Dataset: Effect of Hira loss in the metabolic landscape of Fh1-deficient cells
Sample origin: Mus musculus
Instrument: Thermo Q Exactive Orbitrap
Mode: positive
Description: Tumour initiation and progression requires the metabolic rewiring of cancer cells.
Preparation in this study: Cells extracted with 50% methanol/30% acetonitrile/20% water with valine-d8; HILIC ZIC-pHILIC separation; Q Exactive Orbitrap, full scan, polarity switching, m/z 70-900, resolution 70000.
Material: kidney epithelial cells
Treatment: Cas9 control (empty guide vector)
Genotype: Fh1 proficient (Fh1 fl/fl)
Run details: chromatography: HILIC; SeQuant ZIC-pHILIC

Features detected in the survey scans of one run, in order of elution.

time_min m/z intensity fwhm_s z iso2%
11.68 187.107 1.1e6 38 - -
11.68 81.045 1.1e6 7 - -
11.68 88.112 1.0e6 7 - -
11.68 193.143 1.0e6 312 - -
11.68 129.066 8.5e5 79 - -
11.68 157.097 8.5e5 21 - -
11.68 132.102 8.4e5 16 - -
11.68 100.112 8.2e5 27 - -
11.68 82.053 7.0e5 8 - -
11.68 89.071 6.8e5 10 - -
11.68 99.055 6.7e5 6 - -
11.68 146.081 6.5e5 5 - -
11.68 92.071 6.2e5 10 - -
11.68 231.133 6.0e5 99 - -
11.68 126.103 6.0e5 10 - -
11.68 235.092 5.7e5 10 - -
11.68 89.107 5.5e5 7 - -
11.68 72.081 5.4e5 9 - -
11.68 97.040 5.3e5 7 - -
11.68 141.113 5.3e5 13 - -
11.68 102.055 5.1e5 8 - -
11.68 158.154 5.1e5 14 - -
11.68 195.122 5.0e5 8 - -
11.68 106.050 5.0e5 6 - -
11.68 151.096 4.8e5 12 - -
11.68 91.054 4.8e5 6 - -
11.68 129.102 4.7e5 23 - -
11.68 135.101 4.5e5 10 - -
11.68 127.086 4.5e5 31 - -
11.68 106.086 4.4e5 6 - -
11.68 125.090 4.3e5 35 - -
11.68 202.180 4.2e5 6 - -
11.68 102.091 4.2e5 8 - -
11.68 136.087 4.0e5 9 - -
11.68 169.097 4.0e5 12 - -
11.68 84.044 3.9e5 17 - -
11.68 221.138 3.4e5 9 - -
11.68 177.055 3.4e5 6 - -
11.68 637.135 3.4e5 9 - -
11.68 186.221 3.4e5 15 - -
11.68 120.081 3.4e5 8 - -
11.68 144.085 3.3e5 8 - -
11.68 243.137 3.3e5 10 - -
11.68 446.180 3.3e5 8 - -
11.68 190.117 3.3e5 5 - -
11.68 138.066 3.2e5 7 - -
11.68 145.097 3.2e5 6 - -
11.68 107.070 3.2e5 5 - -
11.68 115.075 3.0e5 6 - -
11.68 87.044 3.0e5 7 - -
11.68 139.018 3.0e5 7 - -
11.68 145.985 2.7e5 8 - -
11.68 170.092 2.6e5 20 - -
11.68 114.055 2.6e5 5 - -
11.68 179.127 2.5e5 8 - -
11.68 176.092 2.5e5 16 - -
11.68 142.050 2.4e5 8 - -
11.68 246.079 2.4e5 9 - -
11.68 164.067 2.4e5 12 - -
11.68 105.066 2.4e5 8 - -
11.68 438.178 2.3e5 6 - -
11.68 285.147 2.3e5 12 - -
11.68 126.074 2.3e5 6 - -
11.68 80.049 2.3e5 10 - -
11.70 236.073 5.6e5 14 - -
11.70 275.103 4.0e5 13 - -
11.70 128.082 3.8e5 9 - -
11.70 158.165 3.3e5 9 - -
11.70 171.076 2.7e5 6 - -
11.70 521.174 2.4e5 12 - -
11.70 123.040 2.3e5 31 - -
11.72 330.072 4.3e5 10 - -
11.72 405.199 4.0e5 10 - -
11.72 357.055 3.4e5 6 - -
11.72 414.259 2.8e5 14 - -
11.73 382.200 1.2e6 37 - -
11.73 161.092 4.0e5 19 - -
11.73 110.071 3.8e5 13 - -
11.73 109.076 3.7e5 36 - -
11.73 656.251 3.6e5 5 - -
11.73 417.143 3.4e5 9 - -
11.73 173.092 2.5e5 27 - -
11.75 146.165 2.6e6 9 - -
11.75 445.164 2.1e6 10 - -
11.75 300.194 5.7e5 9 - -
11.75 374.062 3.2e5 14 - -
11.75 198.124 3.2e5 30 - -
11.75 168.113 3.2e5 19 - -
11.75 486.280 2.5e5 9 - -
11.75 358.049 2.5e5 6 - -
11.77 290.145 6.7e5 5 - -
11.77 304.161 3.9e5 3 - -
11.77 372.065 3.3e5 14 - -
11.77 273.147 2.7e5 7 - -
11.77 385.196 2.5e5 10 - -
11.79 260.196 1.4e6 10 - -
11.79 731.274 3.8e5 8 - -
11.79 212.121 2.5e5 19 - -
11.81 258.662 2.8e6 16 2 -
11.81 221.076 2.6e5 7 - -
